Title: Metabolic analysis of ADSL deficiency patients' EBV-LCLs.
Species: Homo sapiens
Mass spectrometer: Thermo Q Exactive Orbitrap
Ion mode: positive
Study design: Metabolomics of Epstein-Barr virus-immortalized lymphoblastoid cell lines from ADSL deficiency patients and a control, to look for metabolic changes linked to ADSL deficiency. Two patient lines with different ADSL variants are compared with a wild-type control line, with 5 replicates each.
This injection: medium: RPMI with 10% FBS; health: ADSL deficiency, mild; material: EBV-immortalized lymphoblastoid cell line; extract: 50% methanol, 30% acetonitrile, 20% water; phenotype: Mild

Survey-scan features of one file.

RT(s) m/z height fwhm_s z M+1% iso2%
79 149.023 1.4e6 24 - - -
79 796.582 1.3e6 10 1 38 -
79 87.399 1.2e6 9 - - -
79 547.458 1.1e6 9 1 37 -
79 538.519 9.6e5 10 - - -
80 760.584 1.3e8 15 1 47 14
80 786.600 6.3e7 16 1 50 -
80 734.568 3.7e7 16 1 43 11
80 758.569 3.3e7 15 1 47 -
80 788.614 3.2e7 16 1 41 12
80 706.538 3.1e7 15 1 39 9
80 812.615 9.8e6 16 1 48 -
80 746.605 9.1e6 16 1 46 14
80 782.568 6.4e6 16 1 52 -
80 720.588 5.3e6 16 1 42 13
80 772.583 3.9e6 16 1 48 -
80 806.568 3.8e6 14 1 57 -
80 718.537 3.8e6 16 1 38 -
80 84.509 3.3e6 10 - - -
80 832.584 2.8e6 14 1 50 -
80 434.312 2.6e6 19 1 25 -
80 744.589 2.5e6 15 1 43 -
80 800.615 2.3e6 16 1 55 -
80 84.507 2.2e6 6 - - -
80 794.567 1.8e6 12 - - -
80 766.535 1.6e6 11 1 45 -
80 796.619 1.6e6 16 1 51 -
80 752.557 1.6e6 15 1 61 -
80 81.394 1.4e6 15 - - -
80 780.552 1.4e6 15 1 51 -
80 84.620 1.3e6 14 - - -
80 820.619 1.3e6 12 1 44 -
80 716.557 1.2e6 19 1 49 -
80 840.645 1.1e6 16 1 51 -
80 81.393 9.8e5 15 - - -
80 716.522 9.4e5 14 1 57 -
81 732.553 6.7e7 15 1 45 -
81 378.249 1.8e7 14 1 19 3
81 361.222 1.7e7 14 1 21 1
81 784.584 1.3e7 16 1 48 -
81 718.573 8.0e6 16 1 45 -
81 746.568 7.4e6 17 1 48 23
81 730.538 6.1e6 16 1 52 -
81 704.522 5.1e6 16 1 53 -
81 692.558 2.9e6 16 1 43 -
81 720.552 2.8e6 15 1 49 13
81 756.553 2.8e6 15 1 59 -
81 678.506 2.6e6 15 1 46 19
81 772.620 2.2e6 19 1 51 -
81 813.681 1.7e6 24 1 51 17
81 770.604 1.5e6 15 1 55 -
81 392.265 9.9e5 11 - - -
83 703.574 8.8e6 19 1 45 15
83 407.301 5.7e6 16 1 17 -
83 383.204 2.6e6 14 1 20 -
83 774.635 1.5e6 15 1 43 -
83 259.154 1.3e6 12 - - -
83 839.634 1.3e6 15 - - -
84 393.286 6.2e8 14 1 23 3
84 376.259 1.1e8 14 1 23 2
84 768.537 1.7e7 11 1 50 11
84 98.320 1.4e6 14 - - -
84 751.510 1.3e6 10 1 70 28
85 432.237 1.3e6 11 1 26 -
86 476.323 2.9e6 20 1 29 -
86 84.509 2.1e6 14 - - -
86 393.370 1.2e6 14 - - -
88 393.307 2.9e6 15 - - -
88 421.317 2.4e6 19 - - -
89 404.206 1.5e6 11 1 20 -
89 84.507 1.2e6 12 - - -
89 357.088 1.1e6 5 - - -
90 335.106 9.9e6 7 1 15 4
90 160.043 3.2e6 7 - - -
90 352.132 1.8e6 7 - - -
90 522.355 1.5e6 11 1 35 -
90 176.071 1.4e6 7 - - -
90 228.196 1.2e6 10 - - -
90 449.349 1.1e6 22 1 34 -
91 124.087 5.2e6 20 - - -
91 118.086 3.6e6 12 - - -
91 524.371 1.6e6 12 1 41 -
93 171.113 5.2e6 20 - - -
93 244.191 2.8e6 8 1 18 -
93 496.340 2.8e6 11 1 28 -
93 226.180 1.8e6 8 1 17 -
93 476.306 9.5e5 6 - - -
94 290.160 1.1e6 9 - - -
94 432.280 1.1e6 8 - - -
95 172.133 1.4e6 6 - - -
95 226.144 1.4e6 6 - - -
95 388.254 1.2e6 8 - - -
96 343.295 2.6e6 7 1 18 -
96 344.228 1.3e6 6 - - -
97 239.139 4.8e6 7 1 14 -
97 302.196 4.2e6 5 - - -
97 239.148 1.7e6 5 - - -
97 300.201 1.6e6 5 - - -
99 189.113 7.1e6 15 1 12 -
99 104.071 6.2e6 6 - - -
99 247.166 4.5e6 5 1 14 -
99 170.118 3.4e6 5 1 10 -
99 188.128 2.1e6 5 - - -
99 146.118 1.9e6 6 - - -
99 195.123 1.8e6 5 - - -
99 229.155 9.7e5 4 - - -
99 186.112 9.3e5 10 - - -
100 114.091 1.9e6 7 - - -
100 155.081 1.2e6 7 - - -
102 124.087 1.0e7 14 1 8 -
102 104.071 8.3e6 9 1 5 -
102 190.107 6.9e6 17 1 10 -
102 271.075 2.3e6 9 1 14 -
104 212.095 5.5e7 25 1 7 4
104 171.113 1.7e7 14 1 9 -
104 220.118 6.4e6 10 1 10 -
104 194.085 5.7e6 22 1 8 -
104 172.097 5.1e6 31 - - -
104 125.071 3.4e6 14 1 7 -
104 246.170 1.8e6 9 1 16 -
104 141.113 1.4e6 32 - - -
104 139.018 9.7e5 14 - - -
106 146.980 1.9e6 24 - - -
110 234.077 6.5e6 30 - - -
110 232.154 4.5e6 10 1 13 -
110 148.097 1.2e6 47 - - -
112 369.352 3.2e6 19 1 27 -
132 143.082 3.4e6 51 - - -
134 185.129 2.4e6 30 1 10 -
136 166.097 4.1e6 6 - - -
139 172.097 9.3e6 14 1 9 -
139 114.091 3.1e6 29 1 7 -
139 160.076 2.3e6 25 - - -
139 271.075 1.1e6 15 1 12 -
139 151.097 1.0e6 14 - - -
140 232.154 2.7e6 12 1 11 -
140 220.118 1.6e6 14 1 11 -
141 128.954 2.0e6 33 - - -
147 83.060 6.7e6 49 - - -
149 166.097 8.3e6 10 1 10 -
149 144.982 6.8e6 44 - - -
149 143.082 6.0e6 10 - - -
149 146.980 3.0e6 25 - - -
150 104.107 2.7e6 11 1 5 -
151 86.096 2.0e6 10 - - -
152 189.113 1.5e7 13 1 10 -
152 143.082 6.9e6 20 1 6 -
152 146.980 3.1e6 59 1 5 -
152 207.124 2.3e6 68 1 11 -
152 88.076 1.6e6 35 - - -
152 233.915 1.6e6 13 - - -
152 235.913 1.3e6 11 - - -
154 302.196 1.9e6 6 - - -
154 230.140 1.2e6 16 1 10 -
155 202.180 1.4e8 5 1 12 -
155 124.087 6.5e7 5 1 6 -
155 247.167 1.3e7 5 1 15 -
155 293.243 1.1e7 5 1 14 -
155 239.139 9.1e6 6 1 14 -
155 229.155 2.8e6 5 - - -
155 213.113 2.3e6 6 1 8 -
155 231.124 2.2e6 6 1 18 -
155 225.135 1.6e6 6 1 10 -
155 261.121 1.6e6 8 1 9 -
155 496.340 1.5e6 5 1 27 -
155 122.097 1.2e6 6 - - -
155 343.295 1.2e6 5 - - -
155 102.091 1.1e6 11 - - -
156 123.055 1.2e8 5 1 7 -
156 101.071 3.2e7 5 1 4 -
156 118.086 2.7e7 7 1 5 -
156 271.075 2.1e7 6 1 11 4
156 125.071 1.4e7 5 1 6 -
156 165.114 9.7e6 6 1 9 -
156 167.093 7.1e6 5 - - -
156 188.092 6.3e6 6 1 7 12
156 170.118 6.1e6 5 1 9 -
156 139.050 3.2e6 5 - - -
156 188.128 3.0e6 5 - - -
156 204.123 2.9e6 5 - - -
156 161.071 2.2e6 5 - - -
156 152.071 2.1e6 13 - - -
156 298.097 2.1e6 5 - - -
156 121.040 2.0e6 4 - - -
156 210.110 1.9e6 5 - - -
156 170.092 1.8e6 4 - - -
156 161.092 1.6e6 5 - - -
156 263.096 1.4e6 5 - - -
156 290.269 1.1e6 5 - - -
156 142.123 1.0e6 5 - - -
156 260.186 1.0e6 5 - - -
156 144.066 9.9e5 5 - - -
156 130.086 9.6e5 6 - - -
157 168.066 3.9e6 7 1 8 -
157 150.055 1.7e6 6 1 8 -
160 246.170 9.2e6 9 1 13 -
161 166.098 5.5e6 13 - - -
161 104.071 4.7e6 6 - - -
163 170.081 2.2e7 8 1 9 1
163 171.113 7.4e6 18 - - -
